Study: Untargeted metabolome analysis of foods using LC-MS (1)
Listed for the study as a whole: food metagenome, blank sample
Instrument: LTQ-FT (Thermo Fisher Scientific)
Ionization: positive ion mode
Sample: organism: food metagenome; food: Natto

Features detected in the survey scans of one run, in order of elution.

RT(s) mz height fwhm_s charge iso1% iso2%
2237 740.906 4.8e5 8 2 62 -
2237 446.923 4.2e5 11 3 49 -
2237 789.190 3.8e5 11 - - -
2237 643.440 3.7e5 15 1 34 -
2237 552.442 3.6e5 7 - - -
2237 394.610 3.0e5 51 - - -
2237 494.272 2.4e5 10 - - -
2237 711.692 1.9e5 26 - - -
2239 350.208 2.3e5 14 - - -
2240 790.358 3.8e5 14 2 96 -
2240 393.214 2.6e5 17 - - -
2240 634.981 2.6e5 8 - - -
2240 441.250 2.4e5 11 - - -
2240 511.252 2.3e5 12 2 46 -
2240 1255.600 2.2e5 14 1 53 -
2240 741.417 2.2e5 14 1 51 -
2241 479.287 7.0e5 14 1 22 -
2241 425.192 2.8e5 8 - - -
2241 775.421 1.9e5 12 - - -
2243 699.355 3.5e5 8 - - -
2243 789.204 3.5e5 16 - - -
2243 711.020 3.1e5 12 1 43 -
2243 619.288 1.9e5 14 2 86 -
2244 561.801 4.9e5 11 2 60 -
2244 690.555 4.9e5 15 - - -
2244 330.239 4.8e5 14 - - -
2244 296.695 3.5e5 8 2 24 -
2244 374.869 3.2e5 11 3 75 -
2244 565.317 2.9e5 12 2 57 -
2244 699.846 2.8e5 40 2 57 -
2244 635.316 2.4e5 12 - - -
2245 613.844 5.2e5 8 - - -
2245 473.297 3.5e5 10 - - -
2245 606.253 2.5e5 11 - - -
2245 829.338 2.4e5 11 1 39 -
2245 699.848 2.0e5 20 2 82 -
2245 541.763 1.9e5 12 - - -
2245 456.282 1.9e5 31 - - -
2247 342.239 4.3e5 16 - - -
2247 602.771 2.9e5 10 2 44 -
2247 711.356 2.4e5 12 - - -
2248 1204.538 5.5e5 12 1 62 34
2248 703.379 5.3e5 15 1 40 -
2248 541.262 4.2e5 19 2 49 -
2248 613.812 3.9e5 11 - - -
2248 552.433 2.7e5 20 - - -
2248 574.418 2.4e5 14 - - -
2248 562.303 2.4e5 4 - - -
2248 568.826 2.2e5 11 - - -
2248 726.274 2.0e5 26 - - -
2250 570.783 3.8e5 10 2 70 -
2250 1135.486 2.9e5 31 - - -
2250 564.303 2.8e5 12 - - -
2250 370.708 2.7e5 11 2 67 -
2250 685.388 2.2e5 12 - - -
2250 659.354 2.0e5 5 - - -
2251 479.250 3.2e5 15 - - -
2251 563.261 2.5e5 8 2 36 -
2251 585.325 2.2e5 47 - - -
2251 740.361 2.0e5 10 1 51 -
2251 530.271 2.0e5 10 - - -
2251 460.377 1.9e5 4 - - -
2252 530.021 2.1e5 11 - - -
2252 596.366 2.0e5 8 - - -
2252 706.360 2.0e5 10 3 79 -
2254 246.188 4.5e5 7 - - -
2254 532.262 2.5e5 15 - - -
2254 738.331 2.4e5 11 - - -
2254 768.463 2.3e5 15 - - -
2254 1081.519 2.2e5 16 - - -
2255 668.269 2.5e5 14 - - -
2256 245.182 6.4e5 11 1 23 -
2256 552.467 3.1e5 12 - - -
2256 685.389 3.0e5 11 1 41 -
2256 847.064 2.8e5 698 - - -
2256 733.542 2.1e5 8 1 48 -
2258 613.851 4.6e5 10 - - -
2258 671.398 3.2e5 8 1 24 -
2259 765.439 5.0e5 15 - - -
2260 458.192 7.1e5 14 - - -
2260 1134.482 4.8e5 27 - - -
2260 846.367 2.6e5 8 1 50 -
2260 733.545 1.9e5 8 1 53 -
2263 558.314 5.0e5 12 - - -
2263 613.839 4.6e5 25 - - -
2263 789.219 3.6e5 14 - - -
2263 424.970 3.0e5 43 - - -
2263 552.456 3.0e5 32 - - -
2263 1052.444 2.6e5 25 - - -
2263 394.616 2.5e5 25 - - -
2263 460.383 1.9e5 15 - - -
2265 690.566 5.0e5 28 - - -
2265 245.180 3.9e5 26 - - -
2265 581.366 3.8e5 39 - - -
2265 1381.075 2.8e5 17 - - -
2265 685.389 2.2e5 11 1 48 -
2266 481.266 2.2e5 12 - - -
2266 596.967 2.0e5 8 3 78 -
2267 359.229 3.4e5 11 - - -
2267 645.830 2.8e5 34 - - -
